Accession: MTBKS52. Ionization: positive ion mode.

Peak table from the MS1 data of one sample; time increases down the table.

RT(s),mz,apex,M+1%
136,112.950,5.1e0,-
138,383.173,1.3e1,-
138,111.977,6.3e0,-
138,151.943,4.1e0,-
138,371.115,3.0e0,-
138,189.127,7.3e1,-
138,120.079,1.3e1,-
138,187.128,9.1e0,-
138,330.183,6.1e0,-
139,100.503,5.1e0,-
139,115.969,1.1e1,-
140,283.135,9.0e1,-
140,286.146,6.0e1,-
140,129.041,8.1e0,-
140,307.080,1.5e1,-
141,169.077,4.1e0,-
141,130.970,4.4e1,-
142,310.173,1.1e1,-
142,148.059,5.1e0,-
143,114.075,1.0e1,-
144,116.071,1.1e1,-
144,267.130,6.1e0,-
144,477.262,4.1e0,-
145,321.095,5.6e1,-
145,484.087,5.1e0,-
146,221.047,5.9e0,-
146,103.077,5.1e0,-
147,100.508,1.0e1,-
148,141.966,4.3e1,-
148,186.957,1.7e1,-
148,444.180,9.9e0,-
149,171.154,1.5e1,-
149,116.073,5.3e1,-
149,434.154,2.9e1,-
150,171.034,1.7e1,-
150,219.973,4.1e1,-
150,247.975,2.6e1,-
151,407.226,7.1e0,-
151,275.891,3.0e0,-
152,322.210,4.5e1,-
152,600.221,5.6e0,-
153,338.107,4.7e1,-
154,496.220,8.1e0,-
154,577.259,6.7e0,-
154,112.015,5.4e0,-
154,379.166,5.1e1,-
154,288.191,2.4e1,-
154,432.261,9.3e0,-
154,100.505,5.1e0,-
155,345.092,1.6e1,-
155,130.971,4.1e1,-
155,139.025,1.1e1,-
155,112.952,7.0e0,-
156,362.191,2.2e1,-
156,446.201,4.1e0,-
156,206.048,3.5e1,-
156,147.074,7.1e0,-
156,396.183,6.1e0,-
157,173.130,1.1e1,-
157,113.967,5.0e1,-
158,148.070,9.1e0,-
158,450.198,6.1e0,-
158,155.037,4.4e1,-
159,182.087,1.3e1,-
159,114.079,1.0e1,-
159,195.127,6.9e1,-
160,194.123,3.0e0,-
160,115.960,8.1e0,-
161,102.097,6.2e0,-
162,242.107,1.1e2,-
162,115.971,1.3e1,-
163,173.138,7.0e1,-
163,281.147,4.5e1,-
163,505.203,1.7e1,-
163,100.509,6.1e0,-
164,128.955,4.3e1,-
164,463.132,5.1e0,-
164,158.966,6.8e1,-
165,229.145,1.3e1,-
165,433.206,1.2e1,-
166,473.165,3.0e0,-
166,158.092,2.7e1,-
166,180.072,4.1e0,-
167,120.080,1.6e1,-
167,434.213,7.1e0,-
168,169.984,1.1e1,-
168,344.186,1.0e1,-
168,171.986,4.5e0,-
168,111.018,1.8e1,-
169,128.958,4.1e1,-
170,157.045,1.0e1,-
171,189.131,7.2e1,-
174,158.967,7.8e1,-
174,141.967,4.2e1,-
174,114.077,1.0e1,-
174,112.956,1.1e1,-
174,520.265,8.8e0,-
175,363.166,5.5e1,-
175,321.149,1.2e1,-
176,335.115,6.8e1,-
177,149.054,7.1e0,-
178,149.033,7.1e0,-
179,114.079,1.3e1,-
180,141.962,4.8e1,-
180,114.974,1.1e1,-
181,129.107,5.7e0,-
181,365.123,5.1e0,-
181,111.985,1.4e1,-
181,115.967,8.4e0,-
182,169.982,1.2e1,-
182,149.955,8.1e0,-
182,231.058,7.7e0,-
182,130.970,4.5e1,-
182,158.008,1.3e1,-
182,131.080,1.0e1,-
182,301.132,6.1e0,-
183,113.969,4.2e1,-
185,139.019,9.1e0,-
185,132.093,4.9e0,-
185,102.024,4.1e0,-
186,158.968,7.9e1,-
186,113.966,5.1e1,-
186,141.967,4.2e1,-
187,265.162,7.3e1,-
187,378.181,9.6e0,-
188,130.973,4.5e1,-
188,110.015,9.1e0,-
188,373.217,8.1e0,-
189,288.191,3.4e1,-
190,154.997,8.1e0,-
190,623.218,6.5e1,-
190,112.012,1.1e1,-
191,303.158,3.4e1,-
191,111.024,3.1e1,-
191,147.055,9.1e0,-
192,149.026,7.1e0,-
193,249.083,1.0e2,-
193,625.230,2.8e1,-
193,348.091,1.6e1,-
193,127.046,1.5e1,-
193,231.067,4.1e1,-
193,473.214,6.1e0,-
194,128.951,2.9e1,-
194,394.212,1.5e1,-
194,102.097,5.4e0,-
194,115.973,1.3e1,-
195,130.970,4.6e1,-
195,114.085,6.1e0,-
197,112.956,1.0e1,-
197,378.210,7.8e0,-
199,171.071,5.8e1,-
200,132.109,1.8e1,-
200,149.050,7.1e0,-
200,129.042,5.1e0,-
202,581.161,7.2e1,-
202,524.750,2.5e1,-
202,114.090,5.0e1,-
202,190.049,2.1e1,-
202,163.101,1.9e1,-
204,182.976,7.1e0,-
204,130.972,5.0e1,-
205,444.215,7.7e1,-
205,114.973,1.2e1,-
205,102.028,5.1e0,-
206,110.022,8.7e0,-
207,113.966,4.8e1,-
207,127.047,7.3e0,-
207,111.025,3.1e1,-
208,261.122,1.5e1,-
208,186.961,3.3e1,-
208,544.303,1.8e1,-
209,344.183,1.9e1,-
209,475.250,9.1e0,-
209,112.020,9.1e0,-
210,114.968,1.1e1,-
210,112.960,9.6e0,-
210,131.073,1.4e1,-
211,128.956,4.8e1,-
211,339.113,1.8e1,-
211,115.969,1.0e1,-
212,530.263,1.5e1,-
212,141.962,3.2e1,-
212,468.046,1.6e1,-
212,110.019,1.4e1,-
212,116.068,1.1e1,-
212,145.932,4.1e0,-
213,279.141,8.6e1,-
213,163.102,6.8e1,-
213,114.079,1.1e1,-
213,117.092,6.2e1,-
213,366.159,1.1e1,-
214,111.022,2.4e1,-
214,375.067,5.1e0,-
214,457.115,9.2e1,-
214,186.965,3.2e1,-
215,128.951,4.3e1,-
216,608.099,2.9e1,-
216,584.752,1.7e1,-
217,693.083,1.1e2,-
217,436.187,1.0e2,28
